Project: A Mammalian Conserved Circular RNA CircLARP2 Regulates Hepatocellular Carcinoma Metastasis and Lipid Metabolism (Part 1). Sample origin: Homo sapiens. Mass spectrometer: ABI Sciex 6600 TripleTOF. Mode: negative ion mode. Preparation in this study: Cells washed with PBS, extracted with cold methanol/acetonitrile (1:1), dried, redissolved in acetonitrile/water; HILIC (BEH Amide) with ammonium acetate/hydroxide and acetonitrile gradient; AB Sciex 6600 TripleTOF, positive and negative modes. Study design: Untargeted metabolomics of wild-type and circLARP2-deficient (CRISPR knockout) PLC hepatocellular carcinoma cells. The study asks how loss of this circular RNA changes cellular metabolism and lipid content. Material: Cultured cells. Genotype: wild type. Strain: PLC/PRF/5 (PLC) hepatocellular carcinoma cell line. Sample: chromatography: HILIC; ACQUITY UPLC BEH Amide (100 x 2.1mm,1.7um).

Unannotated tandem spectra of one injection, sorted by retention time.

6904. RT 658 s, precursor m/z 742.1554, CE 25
281.2495   100; 478.2943   3

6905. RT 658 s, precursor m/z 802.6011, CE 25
78.9583   8; 152.9955   18; 253.2177   43; 255.2339   18; 267.2340   64; 279.2337   100; 281.2500   74; 283.2408   10; 293.2498   26; 294.2518   15; 297.2809   25; 327.2325   26; 342.0870   6; 355.2659   15; 410.4805   6; 419.2592   9; 424.6889   7; 433.2745   12; 492.3447   13; 514.5184   7; 715.5377   17; 742.5775   97

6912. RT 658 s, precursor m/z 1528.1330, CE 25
253.2178   3; 281.2495   100; 283.2653   3; 303.2331   4; 478.2961   4; 742.5422   25

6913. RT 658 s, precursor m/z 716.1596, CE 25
253.2181   28; 255.2337   34; 281.2495   100; 283.2655   10; 452.2803   4

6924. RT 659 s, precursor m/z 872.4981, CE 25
112.9846   15; 281.2490   52; 298.0015   22; 411.2086   20; 562.2462   44; 832.9783   9; 872.4976   100

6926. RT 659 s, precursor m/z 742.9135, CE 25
281.2495   100; 282.2529   12; 478.2960   3

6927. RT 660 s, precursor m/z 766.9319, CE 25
140.0113   5; 196.0379   4; 259.2443   9; 283.2653   46; 284.2687   6; 303.2340   100; 304.2372   13; 480.3120   7

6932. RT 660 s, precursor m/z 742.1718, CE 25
281.2495   100; 478.2951   4

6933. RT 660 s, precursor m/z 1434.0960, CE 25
253.2182   45; 255.2338   33; 281.2496   100; 283.2648   11; 452.2822   5; 716.5275   59

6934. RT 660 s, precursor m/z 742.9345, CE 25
281.2496   100; 282.2529   12; 478.2965   3

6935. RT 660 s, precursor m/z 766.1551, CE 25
140.0115   4; 259.2444   9; 283.2652   46; 303.2339   100; 480.3109   7

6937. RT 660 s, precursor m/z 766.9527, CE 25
140.0114   5; 259.2440   8; 283.2653   46; 284.2686   5; 303.2340   100; 304.2377   13; 480.3120   6

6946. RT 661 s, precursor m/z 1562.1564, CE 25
255.2339   5; 281.2497   100; 283.2648   7; 303.2343   13; 304.2372   3; 329.2487   6; 728.5681   6; 742.5449   23; 758.5745   5; 766.5386   4

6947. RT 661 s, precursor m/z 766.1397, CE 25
140.0115   4; 196.0385   3; 259.2445   7; 283.2652   43; 303.2340   100; 480.3115   8

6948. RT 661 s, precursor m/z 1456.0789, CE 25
267.2335   60; 281.2491   100; 303.2365   10; 306.0834   12; 712.5319   38; 742.5390   23; 1090.1068   13

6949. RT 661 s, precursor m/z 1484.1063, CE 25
140.0114   4; 253.2174   9; 255.2339   5; 259.2438   6; 281.2488   15; 283.2652   42; 303.2340   100; 480.3117   9; 716.5252   8; 766.5424   45

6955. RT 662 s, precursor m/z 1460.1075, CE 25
253.2181   9; 255.2339   4; 281.2496   100; 478.2957   4; 716.5278   8; 742.5427   28

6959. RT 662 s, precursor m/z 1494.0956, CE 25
96.9709   4; 130.8277   4; 160.8648   4; 166.8603   4; 228.1913   4; 281.0289   4; 281.2497   84; 305.2495   38; 331.2656   100; 436.2847   9; 462.3073   4; 742.5419   23; 750.5454   53; 1176.3961   4

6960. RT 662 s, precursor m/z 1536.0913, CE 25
140.0119   7; 196.0374   6; 255.2339   31; 281.2496   100; 282.2551   4; 283.2654   45; 284.2686   4; 285.2611   5; 295.2662   5; 303.2344   41; 304.2366   4; 305.2508   6; 309.2807   11; 329.2499   63; 331.2661   7; 480.3132   6; 702.5473   11; 732.5594   7; 742.5438   21; 758.5768   15; 766.5402   8; 792.5571   50

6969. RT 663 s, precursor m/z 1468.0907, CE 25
87.0078   69; 89.0237   14; 101.0241   10; 113.0239   11; 119.0346   10; 142.0511   7; 202.0722   7; 253.2168   11; 281.2498   47; 290.0895   82; 291.0933   39; 292.0958   19; 305.2495   100; 331.2642   56; 436.2842   14; 584.9568   7; 651.8544   8; 716.5319   7; 724.5360   30; 742.5438   12; 750.5478   23; 1176.8147   9

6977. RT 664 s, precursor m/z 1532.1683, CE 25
255.2337   15; 281.2496   100; 446.3073   4; 464.3162   8; 728.5632   75; 788.5706   3

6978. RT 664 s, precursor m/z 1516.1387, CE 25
281.2496   100; 282.2537   4; 478.2959   4; 742.5437   28

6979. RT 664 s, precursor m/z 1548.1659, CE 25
81.9421   5; 95.1545   5; 121.7611   5; 195.6205   5; 225.6341   6; 255.2333   37; 281.2493   100; 293.2485   7; 301.9485   12; 580.4821   6; 623.5695   5; 702.5523   9; 706.0182   6; 728.5662   38; 744.4241   6; 744.5579   29; 770.5701   9; 884.2176   6

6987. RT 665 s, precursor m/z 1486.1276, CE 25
281.2495   100; 478.2948   4; 742.5425   32

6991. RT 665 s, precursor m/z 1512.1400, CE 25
140.0112   3; 279.2329   3; 281.2497   100; 282.2547   4; 283.2653   16; 284.2700   6; 303.2334   25; 304.2373   13; 307.2655   8; 478.2963   4; 742.5419   27; 766.5418   5; 767.5453   9; 768.5500   11

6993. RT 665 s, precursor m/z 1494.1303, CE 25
281.2487   17; 301.8704   3; 305.2505   23; 327.2361   5; 331.2656   100; 418.2733   4; 436.2853   7; 742.5409   7; 750.5472   42

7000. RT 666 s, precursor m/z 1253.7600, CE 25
83.0326   4; 112.0147   3; 181.8525   4; 765.6724   4; 1253.7598   100

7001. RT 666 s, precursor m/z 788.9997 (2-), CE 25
253.2175   3; 255.2334   11; 281.2495   100; 282.2527   14; 464.3173   7; 728.5632   51; 729.5670   26

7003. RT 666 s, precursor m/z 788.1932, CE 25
253.2183   3; 255.2334   10; 281.2496   100; 464.3175   8; 728.5627   38

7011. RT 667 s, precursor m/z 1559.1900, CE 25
255.2334   7; 281.2496   100; 282.2529   27; 464.3138   4; 490.3314   4; 728.5611   20; 729.5674   22; 754.5796   24; 755.5840   23

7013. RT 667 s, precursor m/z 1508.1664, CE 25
127.3649   4; 253.2178   5; 255.2339   100; 256.2378   7; 281.2496   97; 282.2530   5; 446.3107   6; 464.3184   10; 552.5262   3; 702.5462   7; 703.5451   6; 704.5625   66; 728.5618   82; 729.5645   8; 730.5729   8; 764.6003   4; 774.6189   3; 788.5715   4; 860.1221   4; 1018.9184   4; 1261.8145   3; 1434.0680   4

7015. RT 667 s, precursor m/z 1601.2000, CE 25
87.0079   13; 112.9850   59; 128.0486   8; 255.2325   17; 281.2492   100; 282.2531   21; 283.2651   23; 290.0888   22; 305.2487   59; 306.2525   14; 307.2656   9; 333.2798   9; 654.6758   9; 728.5657   42; 729.5660   29; 796.5905   32; 797.5892   29; 832.5331   10; 884.9630   11; 900.6386   8; 1157.4932   8; 1328.3939   11

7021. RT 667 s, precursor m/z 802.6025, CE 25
78.9581   12; 152.9954   21; 253.2179   17; 255.2338   10; 267.2332   8; 279.2335   36; 281.2498   37; 283.2668   26; 293.2498   100; 295.2650   7; 297.2822   20; 307.2608   6; 327.2342   17; 328.2403   12; 329.2393   5; 385.3185   5; 419.2574   14; 433.2735   11; 466.3348   8; 492.3432   5; 715.5334   27; 742.5756   60

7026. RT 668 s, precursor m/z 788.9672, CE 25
253.2182   5; 255.2333   8; 281.2496   100; 282.2532   8; 446.3050   3; 464.3171   7; 728.5630   27; 729.5660   8

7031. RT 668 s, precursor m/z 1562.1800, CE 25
213.9539   5; 253.2189   3; 255.2338   18; 267.2345   10; 269.2494   10; 279.2350   4; 281.2496   100; 282.2545   7; 283.2646   5; 295.2662   7; 327.2346   4; 464.3196   5; 728.5637   35; 731.5883   4; 732.5881   3; 742.5460   3; 755.5843   4; 758.5722   32

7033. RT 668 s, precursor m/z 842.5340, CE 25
78.9580   6; 96.9593   4; 129.1245   3; 140.0108   3; 168.0428   18; 229.1975   7; 283.2440   40; 303.2350   4; 304.2393   5; 305.2456   7; 306.2528   9; 315.1281   3; 327.1904   5; 327.2341   100; 446.3050   9; 454.3903   3; 464.3176   28; 667.2952   3; 774.5482   58; 782.6263   80

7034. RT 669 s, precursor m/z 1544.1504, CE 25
78.9581   5; 140.0115   7; 229.1961   8; 279.2338   10; 280.2383   3; 281.2502   15; 282.2538   3; 283.2429   44; 284.2706   4; 307.2646   6; 327.2343   100; 328.2378   3; 331.2662   4; 339.1581   3; 377.2827   3; 446.3054   9; 464.3190   28; 743.5463   4; 768.5675   3; 774.5470   74; 775.5533   4; 864.8470   3

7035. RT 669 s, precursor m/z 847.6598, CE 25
168.0428   17; 267.2340   10; 268.2382   8; 281.2496   43; 282.2524   57; 283.2557   25; 284.2575   8; 295.2641   23; 296.2683   31; 297.2719   16; 301.9528   9; 581.8604   5; 582.3530   6; 733.5133   5; 781.1443   5; 786.5908   7; 787.6264   100

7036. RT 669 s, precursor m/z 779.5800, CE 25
255.2336   6; 259.2450   7; 260.2479   5; 281.2508   5; 303.2338   100; 304.2372   74; 475.3393   4; 492.3498   11; 493.3508   11; 779.5812   25

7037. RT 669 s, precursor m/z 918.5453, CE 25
84.8751   15; 116.0927   16; 117.9778   18; 146.9606   29; 174.9561   100; 582.6265   18

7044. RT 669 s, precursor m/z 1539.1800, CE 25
255.2339   100; 256.2372   28; 267.2341   15; 269.2522   17; 279.2345   15; 281.2492   64; 282.2529   15; 283.2643   11; 295.2629   9; 303.2312   9; 307.2656   7; 697.9370   8; 704.5576   39; 705.5683   30; 730.5757   12; 731.5807   21; 732.5897   21; 733.5826   8; 758.5759   37; 759.5762   30; 945.4402   8

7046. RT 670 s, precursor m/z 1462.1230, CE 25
125.0483   4; 140.0117   4; 196.0391   5; 221.8408   4; 253.2185   18; 255.2338   12; 279.2341   100; 279.2676   6; 281.2496   96; 281.2826   7; 282.2549   7; 283.2655   38; 301.9492   9; 335.1510   4; 480.3085   6; 716.5272   17; 742.5416   60

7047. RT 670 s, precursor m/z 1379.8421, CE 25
113.0237   78; 161.0449   100; 288.2597   64; 444.9213   71; 616.4790   59; 654.9302   62; 665.3384   58; 763.9402   61; 1333.8201   76

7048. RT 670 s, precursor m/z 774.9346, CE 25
78.9581   3; 140.0113   6; 196.0385   5; 229.1968   10; 283.2441   50; 284.2471   7; 327.2342   100; 328.2375   15; 446.3062   10; 464.3165   35; 465.3208   6

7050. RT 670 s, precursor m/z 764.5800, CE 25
227.2026   3; 255.2337   100; 466.3317   7; 704.5631   40

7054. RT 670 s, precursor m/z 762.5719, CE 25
255.2337   100; 285.2601   4; 329.2502   16; 450.3000   3; 464.3149   6; 702.5471   33

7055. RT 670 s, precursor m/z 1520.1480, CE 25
78.9582   3; 140.0111   5; 196.0382   3; 229.1958   7; 279.2346   4; 283.2436   39; 284.2462   4; 327.2342   100; 328.2369   11; 331.2673   7; 446.3033   7; 464.3163   27; 465.3194   4; 774.5469   75; 775.5515   12; 776.5539   5

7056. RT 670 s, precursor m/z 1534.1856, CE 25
253.2180   5; 255.2337   77; 281.2495   100; 282.2532   6; 301.9521   4; 327.2361   9; 446.3055   3; 464.3189   6; 492.3495   4; 704.5615   14; 728.5629   55; 729.5643   9; 730.5776   47; 754.5800   19; 774.5453   3; 788.5780   3

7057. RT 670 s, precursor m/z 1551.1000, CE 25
78.9582   6; 140.0109   6; 196.0384   4; 229.1962   10; 255.2342   18; 281.2499   12; 283.2436   42; 284.2473   14; 327.2344   100; 328.2373   39; 331.2664   11; 332.2646   4; 426.0022   4; 446.3043   8; 464.3150   29; 465.3187   14; 495.1472   4; 730.5920   5; 774.5462   52; 775.5492   54; 776.5582   9; 1086.2531   4

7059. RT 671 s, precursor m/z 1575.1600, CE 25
78.1299   7; 84.7712   7; 140.0121   8; 161.7514   6; 170.0956   8; 255.2343   9; 281.2490   23; 283.2446   38; 284.2467   14; 301.8820   9; 327.2341   100; 328.2374   43; 354.3696   8; 448.6813   8; 464.3182   25; 465.3240   10; 774.5502   54; 775.5461   55; 1077.0581   10; 1264.0883   8; 1405.5826   8

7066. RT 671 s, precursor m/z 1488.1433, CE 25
140.0117   3; 255.2341   3; 279.2339   100; 280.2370   4; 281.2495   63; 282.2550   4; 283.2653   29; 301.9530   4; 307.2659   7; 480.3127   4; 742.5431   52; 743.5449   4

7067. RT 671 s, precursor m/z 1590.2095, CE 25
90.3516   4; 146.3233   4; 153.4330   4; 255.2338   57; 267.2352   8; 281.2493   100; 281.2824   7; 282.2536   13; 295.2652   31; 301.9457   6; 309.2810   7; 324.2168   4; 327.2342   4; 527.9992   4; 599.6113   4; 665.4280   4; 730.5782   53; 756.5865   4; 758.5723   6; 775.5507   5; 784.5903   56; 785.5877   6

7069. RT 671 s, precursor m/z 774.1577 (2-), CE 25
229.1969   6; 283.2441   41; 327.2341   100; 446.3050   9; 464.3164   27

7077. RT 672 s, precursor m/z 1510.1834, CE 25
255.2337   100; 256.2381   4; 281.2502   17; 466.3324   5; 704.5635   48; 730.5782   51; 764.5798   3

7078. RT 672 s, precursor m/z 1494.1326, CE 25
78.9577   5; 123.9032   4; 141.1806   4; 188.8344   4; 196.0376   5; 215.8714   4; 229.1963   7; 281.2486   5; 283.2439   38; 305.2507   49; 327.2343   100; 331.2671   23; 436.2875   6; 446.3043   10; 464.3168   29; 617.4462   4; 724.5364   19; 750.5428   10; 774.5456   74; 775.5524   7; 1181.9008   4; 1455.6975   5

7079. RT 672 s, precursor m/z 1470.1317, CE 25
305.2496   100; 306.2528   4; 331.2650   8; 418.2721   4; 436.2830   11; 724.5312   36; 750.5485   4

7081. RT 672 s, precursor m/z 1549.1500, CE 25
78.9583   9; 123.0296   10; 131.6674   11; 145.0623   10; 255.2327   10; 283.2452   34; 284.2483   22; 301.8647   9; 327.2343   100; 328.2390   28; 446.3068   11; 464.3149   35; 490.1136   10; 500.3320   9; 575.5047   11; 589.0361   11; 624.7239   10; 774.5469   54; 775.5558   44; 982.0446   10; 1115.9966   11

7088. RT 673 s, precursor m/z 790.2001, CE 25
255.2338   100; 281.2497   45; 492.3479   7; 730.5790   63

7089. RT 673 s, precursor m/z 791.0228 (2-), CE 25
255.2337   100; 256.2371   13; 281.2496   45; 282.2531   7; 466.3325   3; 492.3492   7; 730.5785   84; 731.5828   49

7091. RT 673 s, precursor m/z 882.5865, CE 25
112.9850   39; 168.0429   5; 224.0696   6; 255.2335   41; 279.2349   7; 281.2493   97; 283.2668   8; 305.2496   67; 309.2816   23; 331.2655   31; 333.2815   74; 335.2974   6; 359.2967   61; 446.3363   4; 448.9690   3; 477.8367   4; 480.3179   4; 817.2689   4; 822.6062   100; 857.8574   4

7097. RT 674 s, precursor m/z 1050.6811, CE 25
96.9596   3; 184.9268   2; 287.7535   2; 1050.6807   100

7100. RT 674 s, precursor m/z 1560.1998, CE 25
255.2337   31; 281.2495   100; 307.2664   8; 490.3315   5; 730.5778   38; 754.5785   44; 755.5808   3; 814.5929   4

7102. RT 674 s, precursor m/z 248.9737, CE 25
168.1750   1; 248.9739   100
